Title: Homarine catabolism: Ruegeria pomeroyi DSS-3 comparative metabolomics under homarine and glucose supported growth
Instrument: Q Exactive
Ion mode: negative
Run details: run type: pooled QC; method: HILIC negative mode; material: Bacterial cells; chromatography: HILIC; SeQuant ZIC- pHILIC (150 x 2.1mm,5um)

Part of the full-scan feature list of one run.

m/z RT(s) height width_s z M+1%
77.9683 1053 4.3e4 38 - -
76.9868 1054 6.8e4 25 - -
112.0140 1054 5.5e4 71 - -
61.0164 1055 2.0e5 5 - -
177.0410 1055 4.6e4 22 - -
61.0039 1056 5.5e4 11 - -
156.0557 1056 3.7e4 15 - -
61.0257 1057 5.4e4 39 - -
112.0392 1057 4.5e4 64 - -
61.0011 1058 2.1e5 11 - -
143.1067 1059 1.1e5 236 - -
61.0267 1059 5.0e4 31 - -
61.0174 1060 6.5e4 8 - -
154.0612 1060 3.7e4 15 - -
66.0085 1063 1.9e5 6 - -
203.0933 1063 4.2e4 4 - -
65.0132 1064 3.2e5 12 - -
122.0348 1064 2.5e5 25 - -
90.0085 1064 8.9e4 12 - -
146.0350 1064 8.3e4 15 - -
135.0301 1064 5.6e4 13 - -
178.0614 1064 4.5e4 21 - -
104.0242 1064 4.4e4 14 - -
226.8141 1064 4.1e4 16 - -
151.0504 1064 3.8e4 14 - -
151.0615 1065 5.4e4 6 - -
61.0044 1067 6.4e4 5 - -
221.1543 1067 3.9e4 9 - -
188.0570 1070 3.6e4 12 - -
61.0359 1071 9.5e4 62 - -
78.9657 1071 4.0e4 29 - -
108.0555 1072 5.9e4 17 - -
158.0462 1072 5.4e4 6 - -
88.9868 1073 4.8e4 65 - -
214.0807 1074 1.0e5 39 - -
213.0736 1075 1.3e5 9 - -
84.0271 1077 4.0e4 27 - -
226.8167 1078 4.5e4 38 - -
112.0140 1079 4.2e4 10 - -
61.0169 1080 2.0e5 8 - -
90.0085 1080 1.0e5 12 - -
184.0621 1080 5.0e4 17 - -
96.9684 1080 1.7e5 126 - -
158.0463 1080 5.3e4 9 - -
94.0034 1080 4.5e4 20 - -
162.0777 1080 3.8e4 13 - -
61.0163 1081 1.3e5 12 - -
61.0026 1083 5.8e4 9 - -
76.9901 1083 3.7e4 14 - -
116.0341 1084 4.2e4 23 - -
76.9868 1084 3.8e4 6 - -
188.0571 1086 4.0e4 9 - -
165.0185 1086 3.7e4 50 - -
61.0260 1089 4.0e4 18 - -
61.0086 1091 3.7e4 13 - -
77.9683 1092 4.2e4 29 - -
188.0572 1093 3.8e4 12 - -
116.9584 1093 3.8e4 17 - -
156.9956 1094 3.6e4 21 - -
88.0028 1095 1.6e5 136 - -
191.0933 1095 4.1e4 28 - -
176.0458 1095 3.5e4 13 - -
156.0557 1096 4.5e4 12 - -
146.0543 1096 3.6e4 14 - -
61.0169 1098 1.4e5 9 - -
320.8955 1098 6.9e4 43 - -
204.0886 1098 4.7e4 26 - -
110.0236 1098 3.9e4 38 - -
80.9639 1099 3.9e5 7 - -
196.0622 1099 3.6e4 7 - -
61.0039 1101 4.7e4 18 - -
213.0736 1103 1.2e5 10 - -
61.0085 1105 4.0e4 6 - -
135.0190 1105 3.6e4 11 - -
227.2014 1105 3.6e4 5 - -
262.9072 1106 4.6e4 5 - -
358.8805 1106 4.1e4 58 - -
151.0615 1109 4.7e4 36 - -
180.0771 1109 3.6e4 17 - -
92.0322 1111 4.2e4 20 - -
146.0238 1111 3.5e4 15 - -
96.9589 1112 3.7e5 14 - -
276.9316 1112 6.2e4 30 - -
76.9901 1112 3.9e4 20 - -
162.0777 1113 3.9e4 13 - -
110.0348 1114 2.1e5 63 - -
139.0503 1114 8.1e4 13 - -
174.0778 1114 5.7e4 9 - -
199.0619 1114 4.6e4 13 - -
200.0572 1114 4.6e4 9 - -
230.1045 1114 4.5e4 15 - -
72.9918 1114 4.5e4 14 - -
99.0551 1114 4.2e4 22 - -
196.0622 1114 3.8e4 15 - -
61.0257 1115 4.7e4 10 - -
107.0368 1116 3.6e4 14 - -
135.0301 1118 5.7e4 30 - -
76.0027 1118 5.0e4 11 - -
112.0140 1119 5.3e4 52 - -
200.0936 1120 3.9e4 14 - -
155.0582 1121 3.9e4 27 - -
80.9639 1122 3.5e5 11 - -
129.0546 1123 5.2e4 78 - -
180.0771 1124 3.9e4 8 - -
255.1000 1124 3.9e4 14 - -
174.0776 1124 3.7e4 6 - -
76.0027 1126 4.0e4 7 - -
193.0724 1129 4.9e4 28 - -
203.0932 1130 5.3e4 9 - -
199.0619 1130 4.1e4 9 - -
162.0776 1130 3.8e4 11 - -
75.9934 1130 3.7e4 14 - -
198.9536 1132 1.3e5 125 - -
107.0370 1132 4.1e4 9 - -
214.0803 1133 1.2e5 50 - -
298.9136 1134 9.3e4 163 - -
142.0400 1134 4.1e4 29 - -
125.0345 1135 1.9e5 37 - -
111.0552 1135 1.6e5 46 - -
151.0615 1135 6.6e4 9 - -
115.0137 1135 5.7e4 16 - -
157.0111 1135 5.4e4 65 - -
174.0777 1135 5.1e4 32 - -
141.0295 1135 4.1e4 18 - -
92.0323 1135 4.0e4 11 - -
146.0543 1138 5.6e4 35 - -
183.0669 1138 4.9e4 38 - -
156.0558 1139 4.8e4 50 - -
121.0508 1140 3.3e5 30 - -
133.0509 1140 2.8e5 53 - -
90.0085 1140 1.7e5 17 - -
216.0886 1140 1.0e5 7 - -
137.0458 1140 8.4e4 4 - -
204.0886 1140 6.7e4 56 - -
112.0392 1140 5.8e4 27 - -
135.0666 1140 5.5e4 20 - -
159.0303 1140 5.4e4 9 - -
151.0503 1140 5.4e4 15 - -
176.0570 1140 5.3e4 16 - -
169.0512 1140 5.2e4 13 - -
200.0936 1140 5.1e4 7 - -
158.0715 1140 5.0e4 33 - -
177.0410 1140 4.5e4 79 - -
135.0189 1140 4.4e4 10 - -
255.1000 1140 3.9e4 9 - -
66.0085 1141 2.4e5 6 - -
61.0088 1141 8.4e4 11 - -
200.0573 1142 5.5e4 32 - -
88.9868 1142 4.8e4 22 - -
85.0394 1142 4.8e4 69 - -
162.0776 1142 4.6e4 21 - -
61.0261 1142 4.3e4 45 - -
61.0359 1143 9.7e4 12 - -
96.9588 1143 2.8e5 5 - -
61.0037 1144 6.3e4 19 - -
171.1382 1147 6.0e4 65 - -
213.0736 1148 1.4e5 10 - -
147.0302 1148 5.2e4 13 - -
203.0933 1148 4.8e4 46 - -
84.0272 1148 4.6e4 4 - -
143.0353 1148 4.0e4 17 - -
61.0006 1148 2.5e5 20 - -
61.0160 1148 1.1e5 6 - -
61.0141 1148 6.6e4 17 - -
257.9247 1150 4.8e4 37 - -
82.9597 1150 4.1e4 21 - -
230.1045 1150 3.9e4 38 - -
214.0805 1151 1.2e5 23 - -
61.0268 1151 4.7e4 19 - -
226.8180 1151 4.5e4 58 - -
217.0726 1152 3.9e4 18 - -
71.0126 1152 3.8e4 9 - -
95.0602 1152 3.7e4 23 - -
258.9210 1153 1.3e5 139 - -
94.0034 1153 7.4e4 19 - -
179.0567 1153 5.8e4 11 - -
243.0997 1153 4.1e4 8 - -
207.0880 1153 3.7e4 17 - -
61.0176 1154 1.0e5 23 - -
336.8986 1155 5.7e4 77 - -
80.9639 1157 4.1e5 9 - -
96.9589 1157 3.1e5 20 - -
220.9358 1158 7.4e4 22 - -
248.9731 1158 4.4e4 93 - -
88.9868 1158 3.6e4 25 - -
144.9745 1160 3.9e4 13 - -
66.0085 1162 2.4e5 8 - -
61.0164 1162 1.4e5 17 - -
205.0725 1162 5.9e4 56 - -
226.0730 1162 4.0e4 10 - -
168.0405 1162 3.6e4 9 - -
111.0552 1163 1.7e5 49 - -
93.0082 1163 1.4e5 24 - -
188.0571 1163 6.1e4 9 - -
158.0463 1163 5.1e4 10 - -
76.0027 1163 4.7e4 23 - -
176.0569 1163 4.6e4 13 - -
137.0458 1163 4.5e4 22 - -
84.9894 1163 4.3e4 45 - -
200.0936 1163 4.2e4 41 - -
158.0715 1163 3.8e4 19 - -
61.0163 1164 1.0e5 9 - -
162.0775 1164 3.8e4 6 - -
147.0302 1166 4.8e4 51 - -
115.0501 1166 3.8e4 19 - -
94.0398 1166 3.6e4 24 - -
214.0808 1171 1.1e5 18 - -
176.0458 1172 4.6e4 33 - -
74.9925 1174 1.6e5 14 - -
158.0715 1174 3.8e4 18 - -
144.9744 1175 3.7e4 23 - -
61.0086 1176 6.2e4 11 - -
80.9639 1177 3.5e5 10 - -
164.9831 1177 4.9e4 61 - -
82.0479 1177 4.0e4 21 - -
61.0006 1178 2.4e5 29 - -
61.0165 1178 1.1e5 13 - -
197.9573 1178 5.0e4 78 - -
358.8806 1178 4.9e4 32 - -
226.8172 1178 4.2e4 35 - -
146.0237 1178 4.0e4 10 - -
121.0396 1179 1.6e5 11 - -
193.0724 1179 6.6e4 5 - -
146.0544 1179 4.6e4 4 - -
200.0573 1179 4.0e4 16 - -
302.9281 1179 3.8e4 16 - -
183.0669 1180 5.4e4 4 - -
213.0878 1180 3.8e4 13 - -
177.0410 1181 4.1e4 24 - -
99.0551 1183 4.4e4 39 - -
180.0771 1183 3.9e4 25 - -
61.0051 1185 3.7e4 8 - -
214.0802 1186 1.1e5 41 - -
61.0077 1186 5.6e4 28 - -
80.9639 1186 3.8e5 4 - -
104.0242 1188 5.1e4 34 - -
108.0191 1189 1.7e5 54 - -
72.9918 1189 4.7e4 69 - -
76.0027 1189 4.7e4 7 - -
84.9895 1189 4.6e4 5 - -
61.0025 1190 1.4e5 5 - -
226.8181 1190 4.6e4 53 - -
123.0301 1190 4.3e4 6 - -
199.0618 1190 3.7e4 5 - -
168.0770 1190 3.5e4 8 - -
61.0166 1191 1.6e5 12 - -
205.0726 1191 6.3e4 8 - -
146.0544 1191 4.4e4 20 - -
217.0726 1191 3.9e4 12 - -
203.0934 1191 3.7e4 12 - -
61.0172 1192 1.0e5 13 - -
257.9247 1192 4.0e4 22 - -
111.0188 1193 1.4e5 80 - -
158.0351 1193 4.6e4 13 - -
149.0346 1193 3.8e4 11 - -
172.0508 1193 3.8e4 10 - -
156.9956 1193 3.8e4 12 - -
112.9844 1194 3.3e5 40 - -
148.9609 1194 3.8e4 14 - -
183.0668 1195 4.0e4 15 - -
61.0142 1198 8.4e4 11 - -
118.9409 1198 4.4e4 23 - -
115.0501 1200 4.0e4 28 - -
61.0359 1201 1.1e5 11 - -
61.0088 1201 9.1e4 21 - -
204.0886 1201 4.4e4 13 - -
84.9894 1202 3.9e4 8 - -
144.9745 1204 3.7e4 10 - -
61.0368 1205 4.5e4 16 - -
130.0400 1206 2.7e5 62 - -
133.0509 1206 2.2e5 39 - -
144.0557 1206 1.2e5 21 - -
216.0885 1206 1.0e5 7 - -
115.0290 1206 5.5e4 17 - -
183.0670 1206 5.3e4 7 - -
230.1045 1206 4.4e4 44 - -
132.0192 1206 4.4e4 38 - -
117.0447 1206 4.3e4 25 - -
176.0569 1206 4.0e4 31 - -
149.0540 1206 4.0e4 4 - -
147.0554 1206 3.8e4 8 - -
188.9387 1206 3.7e4 18 - -
95.0602 1206 3.6e4 21 - -
120.0556 1207 3.7e5 67 - -
176.0458 1207 5.1e4 55 - -
141.0295 1207 4.9e4 24 - -
99.0552 1207 4.6e4 22 - -
162.0300 1207 4.5e4 9 - -
232.0835 1207 3.7e4 6 - -
174.0777 1207 3.7e4 23 - -
199.0619 1207 3.5e4 13 - -
213.0736 1208 1.1e5 6 - -
112.9844 1209 3.1e5 12 - -
160.0620 1210 5.8e4 16 - -
177.0410 1210 4.5e4 14 - -
159.0303 1210 3.6e4 27 - -
61.0259 1211 6.0e4 39 - -
75.0075 1216 2.8e5 135 - -
76.0027 1216 7.0e4 49 - -
172.0508 1216 5.1e4 15 - -
116.9584 1216 3.5e4 18 - -
96.9589 1217 3.2e5 42 - -
115.0753 1217 1.8e5 125 - -
61.0166 1218 1.7e5 24 - -
214.0806 1218 1.2e5 19 - -
237.1242 1219 3.6e4 15 - -
176.0570 1220 4.8e4 29 - -
86.0235 1221 2.9e5 80 - -
61.0170 1221 1.1e5 15 - -
61.0269 1221 5.9e4 38 - -
228.0696 1221 3.7e4 20 - -
61.0011 1222 2.2e5 7 - -
225.0890 1222 5.4e4 78 - -
158.0714 1222 3.8e4 10 - -
177.0410 1222 3.6e4 7 - -
131.0353 1223 3.5e5 47 - -
186.0778 1223 1.7e5 65 - -
137.0540 1223 4.7e4 11 - -
117.0909 1223 4.2e4 18 - -
95.0602 1223 3.7e4 10 - -
94.0398 1223 3.5e4 11 - -
226.0730 1224 3.8e4 10 - -
149.0347 1225 5.7e4 16 - -
143.0353 1225 4.8e4 8 - -
61.0084 1226 7.9e4 9 - -
168.0771 1227 4.3e4 13 - -
138.9865 1227 3.8e4 12 - -
173.1036 1230 9.1e4 25 - -
61.0262 1231 5.6e4 24 - -
183.0670 1231 4.8e4 31 - -
165.0185 1231 4.2e4 7 - -
257.9248 1231 3.6e4 16 - -
200.0936 1232 5.6e4 24 - -
199.0619 1232 4.6e4 10 - -
73.0157 1234 5.7e4 49 - -
107.0369 1234 4.9e4 10 - -
203.0569 1234 4.1e4 8 - -
205.0942 1234 3.8e4 16 - -
199.0734 1234 3.6e4 11 - -
183.1120 1235 4.0e5 27 - -
61.0162 1235 9.0e4 11 - -
159.0303 1236 4.7e4 29 - -
197.9573 1236 4.0e4 16 - -
115.0290 1236 3.6e4 9 - -
147.0554 1237 4.3e4 18 - -
61.0088 1238 6.9e4 14 - -
237.1242 1238 5.2e4 49 - -
194.9394 1238 3.5e4 7 - -
117.0446 1239 6.3e4 22 - -
158.0463 1239 5.3e4 50 - -
182.0563 1239 5.1e4 28 - -
168.0407 1239 4.9e4 38 - -
158.0350 1239 4.8e4 48 - -
173.9566 1239 4.4e4 38 - -
211.0732 1239 4.0e4 21 - -
85.0031 1239 4.0e4 9 - -
116.9583 1239 4.8e4 26 - -
149.0459 1240 1.9e5 58 - -
193.0724 1240 1.0e5 17 - -
149.0539 1240 5.8e4 19 - -
147.0303 1240 5.8e4 20 - -
226.8167 1240 5.3e4 55 - -
243.0999 1240 5.1e4 50 - -
196.0622 1240 4.9e4 13 - -
155.0453 1240 4.8e4 36 - -
176.0821 1240 4.8e4 62 - -
162.0300 1240 4.6e4 33 - -
126.0185 1240 4.5e4 16 - -
123.0299 1240 4.5e4 13 - -
169.0511 1240 4.4e4 44 - -
158.0715 1240 4.3e4 18 - -
172.0508 1240 4.0e4 12 - -
151.0696 1240 3.8e4 16 - -
122.0712 1240 3.5e4 21 - -
138.0924 1241 7.7e4 27 - -
103.0388 1241 4.0e4 12 - -
61.0164 1242 1.6e5 4 - -
135.0553 1242 1.1e5 10 - -
135.0302 1242 8.1e4 9 - -
162.0776 1242 6.5e4 50 - -
199.0618 1242 6.4e4 8 - -
156.0558 1242 6.1e4 46 - -
210.0781 1242 5.4e4 81 - -
203.0933 1242 5.3e4 45 - -
204.0886 1242 4.5e4 33 - -
147.0190 1242 4.1e4 20 - -
97.0031 1242 3.9e4 15 - -
190.0617 1242 3.6e4 9 - -
95.0238 1243 2.9e5 52 - -
200.0572 1243 6.1e4 43 - -
241.0841 1243 4.1e4 20 - -
228.0696 1244 3.5e4 14 - -
61.0022 1245 9.7e4 6 - -
76.9868 1245 9.5e4 10 - -
94.0398 1245 5.2e4 11 - -
112.0028 1246 5.3e4 9 - -
86.0235 1247 3.3e5 48 - -
155.0353 1247 3.6e4 9 - -
112.9844 1248 3.7e5 38 - -
61.0165 1249 1.2e5 8 - -
